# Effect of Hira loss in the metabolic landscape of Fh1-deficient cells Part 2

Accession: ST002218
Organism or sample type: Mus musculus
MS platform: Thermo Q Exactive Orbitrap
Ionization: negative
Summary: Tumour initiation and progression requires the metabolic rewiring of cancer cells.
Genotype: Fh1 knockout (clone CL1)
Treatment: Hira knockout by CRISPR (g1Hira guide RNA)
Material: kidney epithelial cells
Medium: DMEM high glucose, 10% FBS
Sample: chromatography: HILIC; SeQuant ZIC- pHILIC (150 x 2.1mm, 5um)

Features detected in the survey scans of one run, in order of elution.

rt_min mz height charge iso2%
10.39 203.021 1.4e5 - -
10.39 272.089 1.4e5 - -
10.41 265.021 6.4e5 - -
10.41 318.077 2.5e5 - -
10.41 200.997 1.3e5 - -
10.44 481.164 8.1e5 1 -
10.44 73.030 6.9e5 - -
10.44 95.025 2.0e5 - -
10.44 110.025 1.9e5 - -
10.44 525.204 1.6e5 - -
10.44 119.071 1.3e5 - -
10.44 365.136 1.3e5 - -
10.44 230.022 1.1e5 - -
10.44 377.114 9.7e4 - -
10.46 113.036 1.2e6 1 -
10.46 487.179 1.0e6 1 -
10.46 114.020 8.5e5 - -
10.46 277.115 7.0e5 1 -
10.46 341.109 4.1e5 - -
10.46 649.216 1.8e5 - -
10.46 473.163 1.1e5 - -
10.48 299.097 5.9e5 - -
10.48 111.020 2.9e5 - -
10.48 193.035 2.6e5 - -
10.48 342.134 1.9e5 - -
10.48 188.104 1.7e5 - -
10.48 299.025 1.5e5 - -
10.48 467.149 1.3e5 - -
10.48 322.114 1.3e5 - -
10.48 158.082 1.1e5 - -
10.48 174.077 9.6e4 - -
10.50 319.027 3.5e5 - -
10.50 383.194 1.5e5 - -
10.50 335.096 1.3e5 - -
10.50 311.100 1.3e5 - -
10.50 327.141 1.3e5 - -
10.50 262.145 9.7e4 - -
10.50 219.167 9.6e4 - -
10.52 71.014 1.2e5 - -
10.52 236.078 1.1e5 - -
10.54 439.088 2.6e5 - -
10.54 214.071 1.1e5 - -
10.54 126.056 9.7e4 - -
10.54 607.139 9.4e4 - -
10.56 271.037 7.3e5 1 -
10.56 417.107 3.1e5 - -
10.56 482.125 2.7e5 - -
10.56 204.034 1.5e5 - -
10.56 369.014 1.4e5 - -
10.56 240.144 1.1e5 - -
10.58 460.144 4.6e5 1 -
10.58 231.045 3.4e5 - -
10.58 521.100 2.7e5 - -
10.58 215.068 2.5e5 - -
10.58 591.172 1.9e5 - -
10.58 334.106 1.3e5 - -
10.58 543.082 1.2e5 - -
10.60 347.032 4.7e5 - -
10.60 100.986 2.0e5 - -
10.60 374.070 1.9e5 - -
10.60 250.053 1.7e5 - -
10.60 330.980 1.6e5 - -
10.60 142.051 1.6e5 - -
10.62 220.029 3.7e5 - -
10.62 328.982 1.6e5 - -
10.62 120.013 1.2e5 - -
10.62 219.187 1.1e5 - -
10.64 168.050 2.4e5 - -
10.64 75.009 2.2e5 - -
10.64 249.069 1.8e5 - -
10.64 175.061 1.8e5 - -
10.64 266.088 1.6e5 - -
10.64 407.125 1.4e5 - -
10.64 366.106 1.1e5 - -
10.64 897.190 1.0e5 - -
10.67 686.100 6.3e5 1 -
10.67 184.061 3.9e5 - -
10.67 251.060 2.8e5 1 -
10.67 116.929 2.7e5 - -
10.67 80.917 2.2e5 - -
10.67 189.077 2.2e5 - -
10.67 404.105 1.5e5 - -
10.67 536.123 1.4e5 - -
10.67 875.207 1.3e5 - -
10.67 444.200 1.1e5 - -
10.67 281.045 1.1e5 - -
10.67 252.054 1.0e5 - -
10.67 174.947 9.9e4 - -
10.67 172.081 9.8e4 - -
10.69 309.110 9.6e5 1 -
10.69 596.119 5.7e5 1 -
10.69 157.051 4.1e5 - -
10.69 166.018 3.7e5 - -
10.69 164.035 2.9e5 - -
10.69 173.045 2.6e5 - -
10.69 329.125 2.5e5 - -
10.69 241.145 2.5e5 - -
10.69 307.034 2.3e5 - -
10.69 152.002 2.0e5 - -
10.69 159.066 1.9e5 - -
10.69 187.061 1.9e5 - -
10.69 143.035 1.8e5 - -
10.69 73.794 1.8e5 - -
10.69 216.088 1.6e5 - -
10.69 215.093 1.6e5 - -
10.69 135.030 1.5e5 - -
10.69 96.960 1.4e5 - -
10.69 215.033 1.4e5 - -
10.69 302.055 1.3e5 - -
10.69 444.033 1.3e5 - -
10.69 243.087 1.3e5 - -
10.69 149.097 1.1e5 - -
10.69 327.077 1.0e5 - -
10.69 245.103 9.5e4 - -
10.69 187.098 9.4e4 - -
10.69 201.041 9.3e4 - -
10.69 368.039 9.1e4 - -
10.71 331.556 9.9e5 2 -
10.71 285.135 6.4e5 1 -
10.71 293.176 6.0e5 1 -
10.71 188.093 5.6e5 - -
10.71 321.131 4.8e5 - -
10.71 277.050 4.4e5 - -
10.71 238.109 4.2e5 - -
10.71 139.007 3.8e5 - -
10.71 194.906 3.1e5 - -
10.71 211.001 2.9e5 - -
10.71 434.135 2.9e5 - -
10.71 333.060 2.7e5 - -
10.71 242.104 2.5e5 - -
10.71 78.919 2.5e5 - -
10.71 376.119 2.4e5 - -
10.71 424.034 2.4e5 - -
10.71 226.109 2.1e5 - -
10.71 215.056 2.1e5 - -
10.71 265.148 2.0e5 - -
10.71 244.119 2.0e5 - -
10.71 278.001 2.0e5 - -
10.71 201.077 1.8e5 - -
10.71 154.037 1.7e5 - -
10.71 303.145 1.7e5 - -
10.71 73.793 1.6e5 - -
10.71 111.009 1.4e5 - -
10.71 310.130 1.4e5 - -
10.71 261.055 1.4e5 - -
10.71 166.023 1.2e5 - -
10.71 170.082 1.2e5 - -
10.71 282.065 1.1e5 - -
10.71 285.113 1.1e5 - -
10.71 250.104 1.0e5 - -
10.71 381.204 1.0e5 - -
10.71 141.075 9.9e4 - -
10.71 132.030 9.5e4 - -
10.71 185.118 9.2e4 - -
10.73 284.099 5.0e5 - -
10.73 85.030 4.8e5 - -
10.73 556.139 4.7e5 1 -
10.73 315.123 3.9e5 - -
10.73 243.028 3.5e5 - -
10.73 286.115 3.2e5 - -
10.73 446.152 2.9e5 - -
10.73 115.921 2.8e5 - -
10.73 156.067 2.2e5 - -
10.73 231.060 2.1e5 - -
10.73 359.122 2.0e5 - -
10.73 404.189 1.8e5 - -
10.73 102.020 1.8e5 - -
10.73 202.012 1.8e5 - -
10.73 264.109 1.6e5 - -
10.73 259.057 1.3e5 - -
10.73 120.046 1.3e5 - -
10.73 105.032 1.1e5 - -
10.73 330.077 1.0e5 - -
10.75 217.064 7.9e5 - -
10.75 404.054 7.1e5 - -
10.75 72.009 6.2e5 - -
10.75 306.128 3.7e5 - -
10.75 593.145 3.7e5 - -
10.75 324.094 3.5e5 - -
10.75 431.092 2.9e5 - -
10.75 209.078 2.5e5 - -
10.75 550.112 1.5e5 - -
10.75 199.098 1.5e5 - -
10.75 224.093 1.4e5 - -
10.75 246.017 1.3e5 - -
10.75 342.168 9.6e4 - -
10.77 76.521 9.3e5 - -
10.77 305.045 8.5e5 - -
10.77 388.001 4.1e5 - -
10.77 517.165 4.0e5 - -
10.77 767.145 2.8e5 - -
10.77 123.902 2.6e5 - -
10.77 248.024 1.9e5 - -
10.77 318.076 1.6e5 - -
10.77 801.833 1.2e5 - -
10.77 87.054 1.0e5 - -
10.77 873.190 1.0e5 - -
10.79 304.061 6.2e5 1 -
10.79 306.018 4.2e5 - -
10.79 104.032 3.6e5 - -
